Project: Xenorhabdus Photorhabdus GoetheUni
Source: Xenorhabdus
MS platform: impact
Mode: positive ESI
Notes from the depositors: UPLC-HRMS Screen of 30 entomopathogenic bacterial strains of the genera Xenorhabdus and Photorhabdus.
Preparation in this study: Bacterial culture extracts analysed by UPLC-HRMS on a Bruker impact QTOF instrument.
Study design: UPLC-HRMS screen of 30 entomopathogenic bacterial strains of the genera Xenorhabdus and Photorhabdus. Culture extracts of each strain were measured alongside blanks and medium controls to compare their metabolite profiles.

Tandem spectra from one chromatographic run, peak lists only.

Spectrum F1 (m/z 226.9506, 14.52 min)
mz[96.9359] = 36
mz[99.9659] = 15
mz[114.0883] = 31
mz[116.9709] = 100
mz[116.9829] = 29
mz[117.9764] = 29
mz[121.9705] = 15
mz[126.0887] = 16
mz[126.9666] = 33
mz[127.9741] = 16
mz[128.9628] = 22
mz[137.9641] = 22
mz[143.9569] = 33
mz[155.9766] = 25

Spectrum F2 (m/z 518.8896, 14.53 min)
mz[101.0674] = 6
mz[107.9643] = 7
mz[129.9865] = 100
mz[130.9894] = 6
mz[135.0012] = 18
mz[175.9489] = 6
mz[184.8902] = 6
mz[226.9506] = 8
mz[242.9255] = 8
mz[409.3261] = 20
mz[443.2661] = 6
mz[488.3366] = 9
mz[515.4260] = 6
mz[517.3727] = 18

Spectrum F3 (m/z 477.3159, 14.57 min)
mz[129.9850] = 22
mz[133.0835] = 28
mz[135.0010] = 40
mz[158.9635] = 22
mz[184.8898] = 24
mz[226.9532] = 14
mz[270.9789] = 16
mz[409.3284] = 100
mz[410.3358] = 26
mz[441.2917] = 32
mz[444.3062] = 27
mz[473.3449] = 62
mz[474.3630] = 13
mz[475.3289] = 44

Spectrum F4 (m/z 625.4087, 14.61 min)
mz[119.0843] = 100
mz[120.0889] = 7
mz[129.9845] = 4
mz[216.9242] = 4
mz[226.9501] = 10
mz[283.2602] = 4
mz[284.8142] = 4
mz[439.2046] = 8
mz[495.2647] = 21
mz[496.2669] = 7
mz[551.3260] = 19
mz[552.3315] = 5
mz[607.3919] = 17
mz[608.3938] = 11

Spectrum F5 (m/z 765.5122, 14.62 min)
mz[98.0696] = 12
mz[101.0696] = 5
mz[112.0849] = 33
mz[119.0842] = 32
mz[129.9852] = 8
mz[141.1124] = 100
mz[142.1165] = 7
mz[158.9635] = 9
mz[226.9520] = 14
mz[362.9262] = 4
mz[625.4088] = 13
mz[626.4109] = 6
mz[666.4378] = 16
mz[667.4392] = 9

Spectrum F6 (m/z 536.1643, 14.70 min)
mz[129.9855] = 33
mz[133.0840] = 15
mz[147.0639] = 46
mz[149.0426] = 44
mz[158.9643] = 21
mz[197.9756] = 17
mz[226.9508] = 21
mz[265.9637] = 32
mz[281.0504] = 100
mz[282.0493] = 23
mz[299.0613] = 68
mz[300.0631] = 32
mz[326.9657] = 15
mz[415.0339] = 29

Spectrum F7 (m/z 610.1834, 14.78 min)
mz[147.0637] = 20
mz[149.0437] = 20
mz[221.0838] = 25
mz[226.9518] = 10
mz[239.0946] = 12
mz[265.9626] = 11
mz[266.9988] = 16
mz[281.0507] = 23
mz[283.2625] = 51
mz[285.0096] = 12
mz[299.0603] = 14
mz[355.0699] = 100
mz[356.0706] = 28
mz[357.0700] = 17

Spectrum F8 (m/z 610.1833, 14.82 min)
mz[147.0640] = 11
mz[149.0441] = 11
mz[221.0842] = 32
mz[239.0943] = 16
mz[266.9991] = 16
mz[281.0507] = 25
mz[283.2625] = 29
mz[285.0093] = 11
mz[299.0610] = 17
mz[355.0699] = 100
mz[356.0700] = 29
mz[357.0677] = 21
mz[400.9857] = 9
mz[415.0343] = 9
